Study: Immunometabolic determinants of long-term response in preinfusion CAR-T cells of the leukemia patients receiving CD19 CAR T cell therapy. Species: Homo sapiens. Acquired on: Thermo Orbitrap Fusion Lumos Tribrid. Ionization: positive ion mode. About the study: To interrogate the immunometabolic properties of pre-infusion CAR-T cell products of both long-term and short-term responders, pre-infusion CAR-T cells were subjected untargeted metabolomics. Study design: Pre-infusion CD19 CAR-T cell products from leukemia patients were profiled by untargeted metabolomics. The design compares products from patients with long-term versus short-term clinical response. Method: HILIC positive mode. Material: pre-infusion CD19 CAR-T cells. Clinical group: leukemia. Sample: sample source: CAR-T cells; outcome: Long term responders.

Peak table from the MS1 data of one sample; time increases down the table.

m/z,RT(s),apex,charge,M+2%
217.1198,41,2.2e5,-,-
134.0712,41,1.8e5,-,-
215.1036,41,1.8e5,-,-
200.0929,41,1.7e5,-,-
256.1306,41,1.7e5,-,-
228.1237,41,1.7e5,-,-
270.1457,41,1.6e5,-,-
214.1084,41,1.6e5,-,-
223.1189,41,1.5e5,-,-
241.1192,41,1.5e5,-,-
135.0664,41,1.5e5,-,-
162.1026,41,1.3e5,-,-
121.0761,41,1.2e5,-,-
255.1353,41,1.2e5,-,-
220.1194,41,1.1e5,-,-
230.1393,41,1.0e5,-,-
208.1192,41,9.7e4,-,-
139.0977,41,9.2e4,-,-
164.1182,41,8.8e4,-,-
75.0997,41,9.0e5,-,-
172.0968,41,1.2e5,-,-
196.0969,42,9.2e4,-,-
127.0745,42,9.1e4,-,-
138.0913,43,9.6e5,-,-
361.9612,43,1.4e5,-,-
262.1914,43,1.3e5,-,-
154.0975,43,1.2e5,-,-
206.1036,43,1.0e5,-,-
312.1557,43,9.3e4,-,-
286.1649,43,9.1e4,-,-
157.9746,43,1.4e5,-,-
282.2791,43,1.0e5,-,-
263.0945,43,9.7e4,-,-
269.1384,43,9.3e4,-,-
242.2117,43,9.3e4,-,-
320.2068,43,9.1e4,-,-
211.9932,44,3.5e5,-,-
200.9967,44,3.0e5,-,-
138.1025,44,2.8e5,-,-
76.0393,44,2.4e5,-,-
142.0975,44,1.4e5,-,-
142.0611,44,1.4e5,-,-
184.1082,44,1.2e5,-,-
103.0502,44,1.1e5,-,-
412.3422,44,9.7e4,-,-
167.0815,44,9.3e4,-,-
182.1289,44,9.2e4,-,-
270.2793,45,1.1e5,-,-
93.0698,45,9.3e4,-,-
288.1807,45,9.2e4,-,-
388.2544,45,8.9e4,-,-
113.1073,45,8.7e5,-,-
123.0802,45,8.4e5,-,-
228.0198,45,3.7e5,-,-
352.1422,45,9.2e4,-,-
247.0939,46,6.2e5,1,-
167.9863,46,4.2e5,-,-
275.0946,46,1.7e5,-,-
147.1128,46,1.5e5,-,-
257.1273,46,1.3e5,-,-
283.1751,46,1.1e5,-,-
355.9525,46,9.7e4,-,-
137.1073,46,9.1e4,-,-
416.2646,46,8.8e4,-,-
101.0345,47,3.6e5,-,-
76.0392,47,3.4e5,-,-
126.1025,47,3.3e5,-,-
145.0972,47,3.2e5,-,-
96.0556,47,3.1e5,-,-
86.0838,47,2.7e5,-,-
96.0681,47,2.1e5,-,-
158.0924,47,1.8e5,-,-
165.0771,47,1.5e5,-,-
100.0392,47,1.2e5,-,-
121.0761,47,9.5e4,-,-
151.1230,47,9.3e4,-,-
163.0978,47,1.0e6,1,-
492.3236,47,5.5e5,1,-
419.2348,47,3.5e5,1,-
138.1025,47,2.6e5,-,-
152.0819,47,1.4e5,-,-
156.0767,47,1.1e5,-,-
88.1121,47,1.0e5,-,-
123.0802,49,7.8e5,-,-
694.3992,49,4.0e5,1,-
214.9877,49,1.1e5,-,-
630.4937,49,5.3e5,1,-
679.3633,49,2.8e5,1,-
684.2028,49,2.1e5,-,-
100.0631,49,1.9e5,-,-
685.2032,49,1.7e5,1,-
565.2478,49,1.6e5,-,-
536.1654,50,8.7e5,1,32
710.3941,50,8.6e5,1,-
610.1840,50,6.9e5,1,-
581.2428,50,6.3e5,1,-
663.4536,50,5.5e5,-,-
70.8113,50,5.5e5,-,-
695.3582,50,4.9e5,1,-
628.1947,50,3.1e5,1,41
70.8126,50,3.0e5,-,-
72.7031,50,2.6e5,-,-
702.2133,50,2.0e5,1,43
653.4412,50,1.8e5,-,-
175.0154,50,1.8e5,-,-
70.9229,50,1.5e5,-,-
72.7044,50,1.4e5,-,-
698.4985,50,1.3e5,-,-
682.3626,50,1.1e5,-,-
613.1832,50,1.1e5,-,-
178.2841,50,6.3e5,-,-
355.0700,50,4.1e5,1,-
670.4677,50,2.7e5,-,-
790.5306,50,2.6e5,-,-
445.1199,50,1.8e5,-,-
555.1769,50,1.4e5,-,-
560.2434,50,1.4e5,-,-
503.1077,50,1.2e5,-,-
398.2040,50,1.2e5,-,-
548.3008,51,9.6e5,1,-
371.1013,51,7.6e5,1,-
420.3322,51,2.7e5,-,-
223.0637,51,2.4e5,-,-
554.1758,51,1.8e5,-,-
171.1378,51,1.8e5,-,-
604.3634,51,1.3e5,-,-
756.3939,51,1.2e5,-,-
75.0997,51,9.2e5,-,-
149.0234,51,9.0e5,-,-
391.2034,51,8.1e5,1,-
590.4264,51,5.4e5,1,-
776.5145,51,4.1e5,1,-
589.3271,51,3.3e5,1,-
762.4993,51,2.9e5,1,-
74.0988,51,2.5e5,-,-
340.3575,51,2.4e5,-,-
279.1592,51,2.4e5,-,-
720.3010,51,1.7e5,-,-
579.1673,51,1.5e5,-,-
248.0590,51,1.4e5,-,-
577.5189,51,1.3e5,-,-
299.0619,51,1.3e5,-,-
138.0913,52,7.9e5,-,-
341.2686,52,6.1e5,-,-
531.4078,52,4.9e5,1,-
559.3838,52,3.9e5,-,-
664.4568,52,3.2e5,1,-
429.2484,52,3.2e5,-,-
632.3644,52,2.0e5,-,-
429.0887,52,9.7e4,-,-
93.0213,52,8.1e5,-,-
98.9841,52,4.8e5,-,-
525.1801,52,4.3e5,-,-
542.2067,52,4.2e5,-,-
385.3466,52,3.4e5,-,-
674.4627,52,3.3e5,-,-
690.4573,52,3.1e5,1,-
446.2751,52,3.1e5,-,-
545.3685,52,2.7e5,-,-
383.3309,52,2.7e5,-,-
359.2793,52,2.3e5,-,-
284.2947,52,2.2e5,-,-
683.3467,52,2.1e5,-,-
327.0782,52,2.0e5,-,-
297.2427,52,1.7e5,-,-
671.4714,52,1.3e5,-,-
295.2269,52,1.2e5,-,-
277.1798,52,1.1e5,-,-
75.0997,53,8.9e5,-,-
415.2326,53,8.6e5,1,-
369.3514,53,4.7e5,-,-
399.1933,53,3.9e5,-,-
386.2090,53,3.3e5,-,-
313.1201,53,2.4e5,-,-
321.2425,53,2.4e5,-,-
303.2321,53,2.3e5,-,-
255.1955,53,2.2e5,-,-
781.5835,53,2.0e5,-,-
408.2932,53,1.8e5,-,-
270.2793,53,1.5e5,-,-
312.3263,53,1.5e5,-,-
323.1854,53,1.5e5,-,-
242.1752,53,1.4e5,-,-
378.2124,53,1.3e5,-,-
251.2008,53,1.1e5,-,-
202.0887,53,1.0e5,-,-
369.1825,54,6.0e5,1,-
401.2171,54,4.7e5,-,-
140.1069,54,4.2e5,-,-
345.2635,54,3.7e5,-,-
723.5409,54,3.7e5,2,-
74.0984,54,3.6e5,-,-
612.1843,54,2.9e5,-,-
321.3154,54,2.3e5,-,-
304.1756,54,1.8e5,-,-
302.1963,54,1.8e5,-,-
241.1435,54,1.7e5,-,-
362.2177,54,1.7e5,-,-
237.1851,54,1.4e5,-,-
223.1694,54,1.4e5,-,-
